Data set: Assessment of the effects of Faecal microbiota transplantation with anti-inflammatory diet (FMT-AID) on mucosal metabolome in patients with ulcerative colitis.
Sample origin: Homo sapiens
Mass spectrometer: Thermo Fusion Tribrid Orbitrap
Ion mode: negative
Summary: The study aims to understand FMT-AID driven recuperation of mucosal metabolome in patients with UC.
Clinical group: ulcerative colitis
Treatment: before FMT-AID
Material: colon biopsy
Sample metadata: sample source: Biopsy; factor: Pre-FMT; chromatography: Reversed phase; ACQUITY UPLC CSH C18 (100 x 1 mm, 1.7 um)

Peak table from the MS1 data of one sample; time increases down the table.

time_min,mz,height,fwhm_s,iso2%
1.41,278.8993,1.0e4,9,-
1.41,467.0447,1.0e4,11,-
1.41,208.0181,9.2e3,11,-
1.41,430.9232,8.8e3,14,-
1.41,532.0302,8.4e3,9,-
1.44,541.0347,2.8e4,16,-
1.44,181.9472,1.7e4,21,-
1.44,161.9136,1.4e4,18,-
1.44,408.9920,1.4e4,25,-
1.44,226.9276,1.3e4,25,-
1.44,322.0183,1.3e4,16,-
1.44,287.0522,1.1e4,30,-
1.44,421.8613,1.1e4,7,-
1.44,262.0303,9.8e3,11,-
1.47,208.9833,3.1e4,21,-
1.47,347.9108,2.9e4,39,-
1.50,146.9830,8.2e4,21,-
1.50,327.0101,6.6e4,16,-
1.50,157.0118,5.6e4,11,-
1.50,420.0218,4.8e4,18,-
1.50,259.0149,4.6e4,12,-
1.50,208.9536,3.6e4,25,-
1.50,218.9825,3.4e4,11,-
1.50,223.9181,3.3e4,20,-
1.50,233.9470,2.5e4,11,-
1.50,148.9800,2.5e4,21,-
1.50,217.8834,2.2e4,32,-
1.50,166.0179,1.5e4,59,-
1.50,187.1088,1.2e4,7,-
1.50,349.9081,1.0e4,11,-
1.50,239.9131,8.9e3,9,-
1.53,582.0749,2.9e4,14,-
1.53,224.8270,2.6e4,30,-
1.53,126.9049,2.1e4,37,-
1.53,89.0152,2.1e4,14,-
1.53,179.8421,1.8e4,14,-
1.53,434.0708,1.6e4,9,-
1.53,333.0942,1.6e4,7,-
1.53,357.9396,1.5e4,12,-
1.53,378.9722,1.5e4,21,-
1.53,286.9707,1.5e4,16,-
1.53,114.0195,1.5e4,275,-
1.53,378.9520,1.3e4,30,-
1.53,159.8600,1.2e4,41,-
1.53,150.0230,8.4e3,28,-
1.56,380.0035,3.0e4,20,-
1.56,166.9751,2.9e4,53,-
1.56,404.0269,2.8e4,12,-
1.56,197.7773,2.3e4,28,-
1.56,222.8299,2.2e4,30,-
1.56,420.0125,1.4e4,12,-
1.56,337.0557,1.4e4,27,-
1.56,310.9941,1.1e4,9,-
1.56,332.0213,1.1e4,16,-
1.56,273.9663,1.0e4,7,-
1.56,313.0445,9.7e3,14,-
1.56,210.9328,9.7e3,9,-
1.56,82.9788,8.1e3,12,-
1.59,197.8024,3.7e4,20,-
1.59,119.9469,3.0e4,30,-
1.59,195.8059,3.0e4,20,-
1.59,199.7994,1.7e4,36,-
1.59,613.1405,1.6e4,21,-
1.59,277.7702,1.5e4,23,-
1.59,226.9495,1.4e4,36,-
1.59,390.0322,1.1e4,9,-
1.59,199.8995,1.1e4,28,-
1.59,184.9387,9.9e3,7,-
1.62,346.0561,9.2e4,18,-
1.62,136.0344,3.2e4,16,-
1.62,196.8950,2.2e4,11,-
1.62,148.9621,1.8e4,16,-
1.62,275.8799,1.7e4,27,-
1.62,202.8025,1.6e4,23,-
1.62,200.9240,1.1e4,11,-
1.62,181.9175,1.1e4,20,-
1.62,231.8539,8.4e3,12,-
1.65,225.8974,9.0e4,28,-
1.65,138.9333,8.0e4,18,-
1.65,294.0292,5.1e4,55,-
1.65,197.8127,4.1e4,21,-
1.65,219.8455,2.9e4,27,-
1.65,91.0130,2.8e4,18,-
1.65,197.8384,2.7e4,16,-
1.65,140.9303,2.2e4,20,-
1.65,217.0831,1.8e4,16,-
1.65,164.8394,1.8e4,11,-
1.65,219.8627,1.4e4,23,-
1.65,199.8362,1.2e4,28,-
1.65,80.9761,1.1e4,12,-
1.65,382.0006,1.1e4,14,-
1.65,190.8752,1.1e4,7,-
1.65,201.8706,1.0e4,14,-
1.65,213.8734,9.2e3,11,-
1.65,137.8990,8.5e3,20,-
1.65,212.8571,7.9e3,11,-
1.65,172.8712,7.8e3,16,-
1.65,170.9445,6.8e3,9,-
1.65,233.8777,6.7e3,16,-
1.68,102.9567,9.8e4,30,-
1.68,441.6815,6.9e4,16,-
1.68,311.0380,3.4e4,28,-
1.68,168.9439,2.8e4,16,-
1.68,267.8482,2.2e4,23,-
1.68,200.9039,1.7e4,16,-
1.68,316.7074,1.7e4,11,-
1.68,469.7129,1.5e4,12,-
1.68,293.9822,1.3e4,39,-
1.68,467.7157,1.2e4,11,-
1.68,170.9410,1.2e4,11,-
1.68,358.0087,1.2e4,28,-
1.68,188.9076,1.2e4,23,-
1.68,264.1373,1.1e4,27,-
1.68,260.7675,9.8e3,12,-
1.68,146.9620,9.8e3,11,-
1.68,471.7098,9.3e3,7,-
1.68,172.8679,9.1e3,20,-
1.71,196.8115,9.8e4,30,-
1.71,217.8657,7.7e4,23,-
1.71,439.6845,6.0e4,14,-
1.71,125.8731,4.6e4,48,-
1.71,166.9244,4.2e4,27,-
1.71,443.6785,4.2e4,14,-
1.71,437.6877,2.9e4,14,-
1.71,174.8872,2.7e4,23,-
1.71,179.8421,2.5e4,14,-
1.71,135.9019,2.3e4,34,-
1.71,162.8422,2.2e4,18,-
1.71,96.9220,1.9e4,20,-
1.71,222.8860,1.9e4,16,-
1.71,150.8866,1.9e4,18,-
1.71,221.8426,1.7e4,28,-
1.71,152.8837,1.6e4,20,-
1.71,144.8696,1.6e4,14,-
1.71,189.8710,1.5e4,23,-
1.71,199.8735,1.5e4,16,-
1.71,170.8708,1.4e4,23,-
1.71,445.6755,1.4e4,14,-
1.71,206.8402,1.3e4,23,-
1.71,216.8894,1.1e4,20,-
1.71,297.7335,1.1e4,11,-
1.71,224.8831,1.1e4,11,-
1.71,318.7045,1.0e4,9,-
1.71,176.8368,9.6e3,7,-
1.71,254.9524,8.1e3,12,-
1.71,370.9170,7.5e3,9,-
1.73,156.8955,7.4e4,16,-
1.73,154.9187,4.9e4,21,-
1.73,203.7991,4.9e4,28,-
1.73,197.8029,3.8e4,20,-
1.73,197.8135,3.6e4,27,-
1.73,195.8165,3.2e4,28,-
1.73,227.8945,3.0e4,28,-
1.73,265.8511,3.0e4,27,-
1.73,177.8448,2.9e4,34,-
1.73,187.8738,2.0e4,21,-
1.73,146.8667,1.6e4,14,-
1.73,232.9148,1.4e4,23,-
1.73,195.8180,1.4e4,25,-
1.73,199.7996,1.4e4,11,-
1.73,279.7673,1.3e4,27,-
1.73,158.8927,1.3e4,14,-
1.73,273.9962,1.0e4,37,-
1.73,221.8250,1.0e4,11,-
1.73,121.9439,9.0e3,25,-
1.73,198.0254,8.3e3,11,-
1.73,180.8597,7.5e3,11,-
1.73,161.8423,7.1e3,9,-
1.73,245.1145,6.2e3,11,-
1.76,104.9537,3.5e4,32,-
1.76,185.0568,1.2e4,20,-
1.76,241.7935,1.1e4,25,-
1.76,158.8467,8.2e3,20,-
1.76,85.0294,7.5e3,14,-
1.79,286.9254,3.9e4,12,-
1.79,288.9225,3.5e4,14,-
1.79,163.8469,3.4e4,27,-
1.79,127.8702,2.9e4,46,-
1.79,91.0135,2.7e4,7,-
1.79,197.7782,2.6e4,11,-
1.79,197.8398,2.2e4,9,-
1.79,195.7811,2.2e4,23,-
1.79,128.0310,1.9e4,18,-
1.79,317.8818,1.9e4,12,-
1.79,290.9291,1.8e4,20,-
1.79,250.9757,1.6e4,14,-
1.79,181.8374,1.5e4,25,-
1.79,156.9158,1.5e4,23,-
1.79,199.7744,1.3e4,25,-
1.79,290.9195,1.1e4,12,-
1.79,238.0254,1.1e4,20,-
1.79,235.9184,1.0e4,12,-
1.79,176.8842,9.2e3,20,-
1.79,254.9810,8.7e3,14,-
1.79,310.9788,8.0e3,23,-
1.82,248.9785,5.3e4,16,-
1.82,128.0198,4.0e4,7,-
1.82,161.8498,3.6e4,25,-
1.82,281.9052,3.5e4,16,-
1.82,90.9942,3.3e4,12,-
1.82,203.8444,3.1e4,28,-
1.82,315.8848,3.0e4,16,-
1.82,250.9488,2.4e4,12,-
1.82,128.0493,2.0e4,16,-
1.82,252.9458,1.9e4,12,-
1.82,211.8309,1.7e4,23,-
1.82,135.0138,1.5e4,11,-
1.82,229.8744,1.3e4,32,-
1.82,243.9528,1.3e4,9,-
1.82,135.0341,1.2e4,12,-
1.82,122.8940,1.1e4,41,-
1.82,231.8807,1.1e4,21,-
1.82,240.0280,1.0e4,7,-
1.85,225.8460,5.8e4,25,-
1.85,220.8555,5.0e4,23,-
1.85,136.0282,3.3e4,14,-
1.85,222.8114,3.1e4,7,-
1.85,192.9900,2.4e4,11,-
1.85,181.0367,2.3e4,18,-
1.85,92.0252,2.3e4,14,-
1.85,231.9995,1.8e4,34,-
1.85,258.8192,1.6e4,25,-
1.85,249.9616,1.5e4,16,-
1.85,237.9358,1.4e4,9,-
1.85,288.9874,1.3e4,25,-
1.85,260.9775,1.3e4,9,-
1.85,270.9605,1.2e4,11,-
1.85,219.8566,1.1e4,21,-
1.85,261.8133,8.4e3,25,-
1.88,218.8172,1.0e5,9,-
1.88,220.8143,9.7e4,9,-
1.88,259.8164,8.5e4,28,-
1.88,128.0320,5.8e4,9,-
1.88,247.9646,5.2e4,14,-
1.88,302.0664,4.0e4,20,-
1.88,91.0128,3.3e4,11,-
1.88,286.8817,3.0e4,9,-
1.88,262.9291,2.7e4,16,-
1.88,253.8270,1.8e4,25,-
1.88,294.8682,1.5e4,9,-
1.88,256.8221,1.5e4,28,-
1.88,228.8460,1.5e4,7,-
1.88,304.0634,1.4e4,16,-
1.88,331.0018,1.2e4,9,-
1.88,191.0484,1.0e4,20,-
1.88,264.9262,9.8e3,7,-
1.88,206.0493,8.7e3,12,-
1.88,281.0434,7.7e3,11,-
1.91,111.0086,8.9e4,25,-
1.91,252.9003,8.2e4,11,-
1.91,128.0507,7.3e4,16,-
1.91,128.0324,6.9e4,11,-
1.91,254.8974,4.5e4,12,-
1.91,348.0183,4.4e4,11,-
1.91,129.0322,4.2e4,14,-
1.91,348.8882,3.0e4,11,-
1.91,128.0393,3.0e4,14,-
1.91,210.0174,3.0e4,18,-
1.91,311.8834,2.5e4,9,-
1.91,350.8853,2.1e4,11,-
1.91,292.9263,1.9e4,21,-
1.91,313.8804,1.5e4,9,-
1.91,128.0215,1.5e4,14,-
1.91,298.9058,1.4e4,7,-
1.91,337.0187,1.4e4,9,-
1.91,264.9812,1.4e4,21,-
1.91,128.0294,1.3e4,12,-
1.91,253.9816,1.2e4,11,-
1.91,127.8762,1.1e4,11,-
1.91,315.9520,8.7e3,12,-
1.91,367.9274,8.2e3,9,-
1.94,214.9882,5.9e4,25,-
1.94,375.0260,5.6e4,14,-
1.94,247.9943,4.6e4,18,-
1.94,246.9346,4.1e4,11,-
1.94,342.0444,3.5e4,16,-
1.94,217.0162,2.4e4,12,-
1.94,395.1323,1.4e4,14,-
1.94,248.9318,1.3e4,7,-
1.94,441.0842,1.3e4,9,-
1.94,312.9116,1.1e4,9,-
1.97,227.9606,9.8e4,12,-
1.97,247.9848,6.6e4,18,-
1.97,213.0129,4.7e4,18,-
1.97,358.0471,3.9e4,14,-
1.97,90.9938,3.2e4,14,-
1.97,267.9533,2.8e4,18,-
1.97,372.9740,2.4e4,14,-
1.97,203.0187,2.4e4,18,-
1.97,308.0543,2.3e4,18,-
1.97,216.9853,2.0e4,23,-
1.97,145.0142,1.9e4,82,-
1.97,347.0474,1.8e4,12,-
1.97,234.0599,1.7e4,12,-
1.97,172.0423,1.5e4,9,-
1.97,315.0499,1.4e4,14,-
1.97,309.9553,1.2e4,27,-
1.97,126.0195,1.2e4,465,-
1.97,290.9448,1.2e4,43,-
1.97,128.0405,1.2e4,12,-
1.97,228.9607,1.2e4,14,-
1.97,286.0560,1.0e4,11,-
1.97,140.9937,1.0e4,9,-
1.97,309.9896,9.8e3,7,-
1.97,409.0181,9.5e3,11,-
1.97,393.0619,7.6e3,11,-
1.97,174.9779,6.6e3,18,-
1.97,342.0336,6.5e3,11,-
2.00,272.9579,6.3e4,18,-
2.00,128.0382,5.4e4,9,-
2.00,264.0102,3.7e4,28,-
2.00,325.9808,2.4e4,32,-
2.00,173.0091,2.1e4,14,-
2.00,128.0452,1.6e4,16,-
2.00,394.9557,1.5e4,11,-
2.00,271.0064,1.3e4,16,-
2.00,340.9453,1.1e4,21,-
2.00,74.0246,1.1e4,27,-
2.00,331.0913,1.0e4,16,-
2.00,128.0256,9.5e3,12,-
2.00,128.0232,8.0e3,12,-
2.00,370.9171,6.4e3,12,-
2.03,259.0073,2.9e4,27,-
2.03,268.0441,2.5e4,25,-
2.03,322.9402,1.7e4,23,-
2.03,287.9416,1.4e4,36,-
2.03,404.1313,1.3e4,20,-
2.03,425.0054,1.1e4,16,-
2.03,199.9415,1.1e4,27,-
2.03,310.9694,9.9e3,25,-
2.06,244.0464,5.5e4,25,-
2.06,155.0097,4.5e4,41,-
2.06,203.9461,2.1e4,34,-
2.06,274.9724,1.6e4,21,-
2.06,213.0017,1.6e4,25,-
2.06,296.9995,1.5e4,62,-
2.06,158.0142,9.6e3,62,-
2.06,162.9335,9.4e3,9,-
2.06,155.0349,7.2e3,50,-
2.06,235.0395,7.2e3,37,-
2.06,97.9593,6.8e3,16,-
2.09,164.9569,4.3e4,114,-
2.09,357.9243,2.0e4,16,-
2.09,280.9893,1.3e4,25,-
2.09,98.9489,1.0e4,51,-
2.09,291.8651,8.2e3,11,-
2.09,161.0262,8.1e3,57,-
2.09,176.0022,7.8e3,30,-
2.09,178.0180,7.8e3,32,-
2.09,171.1026,7.0e3,21,-
2.12,204.9424,3.5e4,37,-
2.12,271.0574,2.7e4,28,-
2.12,237.9946,1.8e4,14,-
2.12,267.0253,1.6e4,21,-
2.12,245.9469,1.3e4,36,-
2.12,221.0780,1.3e4,12,-
2.12,331.9978,1.1e4,21,-
2.12,236.9783,9.6e3,11,-
2.12,290.0883,9.5e3,16,-
2.15,242.0073,5.7e4,16,-
2.15,185.0067,4.7e4,20,-
2.15,261.9419,2.3e4,23,-
2.15,146.9232,1.6e4,41,-
2.15,189.0213,1.2e4,119,-
2.15,234.9531,9.1e3,18,-
2.15,216.9445,8.0e3,16,-
2.15,331.0720,7.7e3,11,-
2.15,289.0767,7.0e3,14,-
2.15,172.9623,6.9e3,20,-
2.15,221.9469,6.2e3,21,-
2.18,182.9911,9.2e4,25,-
2.18,71.0137,7.8e4,23,-
2.18,91.0128,3.7e4,9,-
2.18,244.9617,2.9e4,25,-
2.18,212.9807,1.6e4,18,-
2.18,360.0768,1.4e4,30,-
2.18,312.9491,1.4e4,28,-
2.18,247.0937,1.3e4,23,-
2.18,231.0148,1.2e4,16,-
2.18,236.9688,1.0e4,18,-
2.18,277.9368,1.0e4,21,-
2.18,268.9594,8.9e3,7,-
2.18,234.9626,7.6e3,11,-
2.18,115.0169,7.5e3,14,-
2.18,451.1207,7.5e3,14,-
2.18,164.8954,6.6e3,9,-
2.18,214.0487,6.6e3,18,-
2.18,188.8877,6.3e3,16,-
2.21,73.0293,7.4e4,21,-
2.21,361.0891,5.4e4,28,-
2.21,200.9717,2.4e4,20,-
2.21,250.9787,1.8e4,25,-
2.21,114.9897,1.2e4,11,-
2.21,117.0056,9.0e3,12,-
2.21,194.9058,7.8e3,18,-
2.21,246.9774,7.5e3,7,-
2.21,311.0380,6.2e3,9,-
2.24,116.0069,4.4e4,23,-
2.24,266.0284,2.4e4,21,-
2.24,206.9888,1.9e4,18,-
